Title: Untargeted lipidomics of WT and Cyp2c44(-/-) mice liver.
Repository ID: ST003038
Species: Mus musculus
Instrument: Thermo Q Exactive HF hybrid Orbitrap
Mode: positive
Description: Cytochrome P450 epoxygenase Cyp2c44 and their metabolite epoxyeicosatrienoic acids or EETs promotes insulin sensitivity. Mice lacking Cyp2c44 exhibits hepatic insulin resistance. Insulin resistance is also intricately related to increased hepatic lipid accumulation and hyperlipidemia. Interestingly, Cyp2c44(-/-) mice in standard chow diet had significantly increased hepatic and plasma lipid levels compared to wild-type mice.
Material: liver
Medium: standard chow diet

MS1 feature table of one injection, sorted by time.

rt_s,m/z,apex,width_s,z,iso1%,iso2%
2,221.1396,2.8e6,33,-,-,-
2,231.1161,1.5e6,33,-,-,-
6,231.1741,5.8e6,33,1,19,-
6,205.1584,5.4e6,34,-,-,-
6,221.1534,5.0e6,34,-,-,-
6,221.1170,2.1e6,34,-,-,-
6,240.1592,1.3e6,34,-,-,-
6,255.1590,1.1e6,61,-,-,-
6,224.1360,9.4e5,33,-,-,-
7,242.1748,2.2e6,34,-,-,-
10,213.1634,3.2e6,33,-,-,-
11,253.1796,1.2e6,35,-,-,-
12,245.2261,2.2e6,33,-,-,-
13,233.1897,1.0e6,33,-,-,-
19,227.2003,1.7e6,34,-,-,-
20,264.2400,2.5e6,33,-,-,-
21,253.2160,2.3e6,34,-,-,-
23,217.1584,2.1e6,34,-,-,-
23,260.2087,1.1e6,33,-,-,-
23,249.2210,9.8e5,33,-,-,-
24,211.1689,2.5e6,34,-,-,-
24,213.1845,1.8e6,33,-,-,-
24,324.2893,1.4e6,33,-,-,-
24,267.1951,1.1e6,34,-,-,-
25,225.1119,1.2e6,35,-,-,-
25,266.2557,1.0e6,32,-,-,-
26,271.2628,7.1e6,33,-,-,-
26,221.1898,6.8e6,32,-,-,-
26,223.1690,2.4e6,34,-,-,-
26,238.2163,1.8e6,33,-,-,-
26,239.1639,1.6e6,34,-,-,-
26,256.2632,1.6e6,34,-,-,-
26,219.1378,1.5e6,34,-,-,-
26,246.1697,1.4e6,36,-,-,-
26,239.2003,1.4e6,34,-,-,-
26,231.1591,1.3e6,33,-,-,-
26,235.1327,1.1e6,34,-,-,-
26,245.1897,9.8e5,33,-,-,-
26,229.2160,9.3e5,28,-,-,-
26,241.1797,9.2e5,34,-,-,-
26,228.1592,9.0e5,35,-,-,-
27,207.1377,9.1e6,34,-,-,-
27,219.1741,7.9e6,34,1,17,-
27,223.1327,6.8e6,34,-,-,-
27,211.1326,6.2e6,34,-,-,-
27,259.2054,4.9e6,34,-,-,-
27,237.1847,3.1e6,34,-,-,-
27,209.1169,3.0e6,34,-,-,-
27,269.2109,3.0e6,34,1,18,-
27,236.2007,2.2e6,33,-,-,-
27,251.1639,2.2e6,34,-,-,-
27,207.1740,2.2e6,33,-,-,-
27,213.1482,1.8e6,34,-,-,-
27,241.1431,1.7e6,35,-,-,-
27,241.2159,1.5e6,34,-,-,-
27,274.2737,1.4e6,28,1,17,-
27,285.2058,1.1e6,33,-,-,-
27,229.1433,9.8e5,36,-,-,-
27,235.2054,8.8e5,34,-,-,-
28,205.1220,3.4e6,34,-,-,-
28,237.2210,2.8e6,33,-,-,-
28,272.2581,2.7e6,34,1,16,-
28,299.2936,2.4e6,32,-,-,-
28,227.1275,2.0e6,35,1,16,-
28,249.1482,1.6e6,34,-,-,-
28,317.3047,1.6e6,28,-,-,-
28,239.1277,1.6e6,35,-,-,-
28,245.1533,1.5e6,33,-,-,-
28,231.2105,1.1e6,33,-,-,-
28,249.1846,9.2e5,35,-,-,-
29,201.1633,9.4e6,33,-,-,-
29,239.2367,6.8e6,30,-,-,-
29,235.1690,4.7e6,34,-,-,-
29,241.1948,3.5e6,33,-,-,-
29,237.1483,2.2e6,34,-,-,-
29,233.1534,2.1e6,34,-,-,-
29,225.1846,2.0e6,34,-,-,-
29,227.1639,1.5e6,34,-,-,-
29,267.2679,1.3e6,32,1,20,-
29,251.2003,9.5e5,34,-,-,-
29,243.1225,8.9e5,35,-,-,-
30,265.2523,4.7e6,32,-,-,-
30,285.2783,3.4e6,31,1,20,-
32,215.0928,5.3e6,34,-,-,-
32,272.2662,1.3e6,33,-,-,-
35,334.1862,3.6e6,29,-,-,-
35,318.1914,3.4e6,42,-,-,-
35,290.1600,1.9e6,42,-,-,-
35,304.1757,1.8e6,41,-,-,-
35,274.1651,1.6e6,42,-,-,-
35,288.1808,1.6e6,42,-,-,-
35,262.1651,1.3e6,42,-,-,-
35,260.1495,1.2e6,42,-,-,-
35,272.1495,1.1e6,42,-,-,-
35,316.1757,9.8e5,42,-,-,-
35,276.1807,8.7e5,35,-,-,-
55,202.2164,1.8e6,43,-,-,-
59,203.2233,2.0e6,43,-,-,-
75,243.1831,2.6e6,6,2,29,-
75,485.3582,1.4e6,3,-,-,-
77,271.2128,1.5e6,10,-,-,-
78,204.1706,8.8e6,11,1,11,-
79,702.8646,9.3e6,7,1,12,5
79,241.2022,8.5e6,8,1,14,-
79,265.1117,7.7e6,8,1,13,4
79,420.8846,7.0e6,8,1,7,33
79,352.8974,6.8e6,8,1,5,29
79,770.8523,6.7e6,7,1,13,-
79,446.8871,6.4e6,8,1,6,8
79,488.8717,5.5e6,8,1,8,33
79,838.8400,4.8e6,5,1,14,-
79,514.8744,4.5e6,8,-,-,-
79,556.8598,4.3e6,8,1,9,32
79,624.8480,3.8e6,5,1,12,36
79,582.8625,3.6e6,5,-,-,-
79,284.9101,3.3e6,8,-,-,-
79,212.1756,3.0e6,11,1,14,-
79,692.8358,2.9e6,5,-,-,-
79,906.8276,2.9e6,5,1,17,-
79,650.8509,2.6e6,5,-,-,-
79,331.2340,2.5e6,13,1,15,-
79,760.8236,2.4e6,5,1,21,32
79,974.8142,2.0e6,5,-,-,-
79,718.8387,1.8e6,5,-,-,-
79,828.8111,1.7e6,5,-,-,-
79,896.7989,1.3e6,5,-,-,-
79,1042.8019,1.3e6,5,-,-,-
79,854.8137,1.1e6,5,-,-,-
79,286.9070,1.0e6,6,-,-,-
79,964.7851,1.0e6,5,-,-,-
79,572.8336,9.2e5,6,-,-,-
79,1110.7877,9.1e5,4,-,-,-
79,922.8018,8.9e5,5,-,-,-
80,378.9000,7.0e6,8,1,6,7
80,287.2077,5.6e6,9,1,11,-
80,310.9127,5.0e6,8,-,-,-
80,285.2284,4.9e6,6,1,16,-
80,239.1866,3.8e6,9,1,15,-
80,202.1799,1.8e6,9,-,-,-
80,786.8262,1.4e6,5,-,-,-
80,436.8583,1.4e6,6,-,-,-
80,232.8965,1.4e6,9,-,-,-
80,368.8713,1.1e6,6,-,-,-
80,504.8454,1.1e6,6,-,-,-
80,273.0709,8.8e5,7,-,-,-
81,283.2128,5.4e6,10,1,15,-
81,208.1306,2.2e6,9,-,-,-
81,437.2351,1.6e6,8,-,-,-
81,312.0406,1.6e6,7,-,-,-
81,222.1965,1.5e6,10,-,-,-
81,432.2797,1.4e6,12,1,21,-
81,291.0700,1.3e6,7,-,-,-
81,481.2613,1.3e6,7,-,-,-
81,476.3058,1.1e6,10,1,30,-
81,525.2869,1.1e6,7,-,-,-
81,346.0250,9.4e5,7,-,-,-
82,225.2075,2.3e6,11,1,14,-
82,316.9846,2.0e6,7,-,-,-
82,210.0500,2.0e6,7,-,-,-
82,305.1574,1.8e6,17,-,-,-
82,393.2094,1.8e6,8,-,-,-
82,214.1412,1.8e6,7,-,-,-
82,349.1835,1.8e6,16,-,-,-
82,388.2537,1.4e6,14,-,-,-
82,200.1755,1.3e6,13,-,-,-
82,520.3317,9.3e5,10,-,-,-
82,344.2275,9.2e5,10,-,-,-
83,217.1046,2.7e6,8,-,-,-
83,251.1845,2.0e6,19,-,-,-
83,230.1994,1.0e6,12,-,-,-
84,321.1898,4.3e6,9,-,-,-
84,313.2233,1.8e6,5,-,-,-
84,269.1973,1.6e6,5,-,-,-
84,339.2388,9.6e5,5,-,-,-
85,343.2339,7.1e6,5,1,15,-
86,295.1152,5.1e6,10,-,-,-
86,243.2180,3.0e6,10,-,-,-
86,311.0891,3.0e6,8,-,-,-
86,223.0940,1.3e6,5,-,-,-
87,265.1046,3.9e6,6,-,-,-
87,283.1153,3.1e6,7,-,-,-
87,337.1256,2.9e6,7,-,-,-
87,281.0785,2.5e6,6,-,-,-
87,321.1308,2.4e6,15,-,-,-
87,299.0892,1.9e6,6,-,-,-
87,313.1047,1.3e6,4,-,-,-
87,357.1516,1.3e6,5,-,-,-
87,329.1360,1.2e6,7,-,-,-
87,367.1360,1.1e6,5,-,-,-
87,281.0993,1.1e6,5,-,-,-
87,269.2335,1.0e6,7,-,-,-
88,341.1572,6.9e6,8,-,-,-
88,293.1368,6.5e6,9,-,-,-
88,279.1203,5.9e6,7,-,-,-
88,267.1208,4.4e6,8,-,-,-
88,339.1413,4.1e6,9,-,-,-
88,309.1308,4.1e6,9,-,-,-
88,295.0943,3.9e6,7,-,-,-
88,277.1046,3.5e6,6,-,-,-
88,357.1309,3.4e6,7,-,-,-
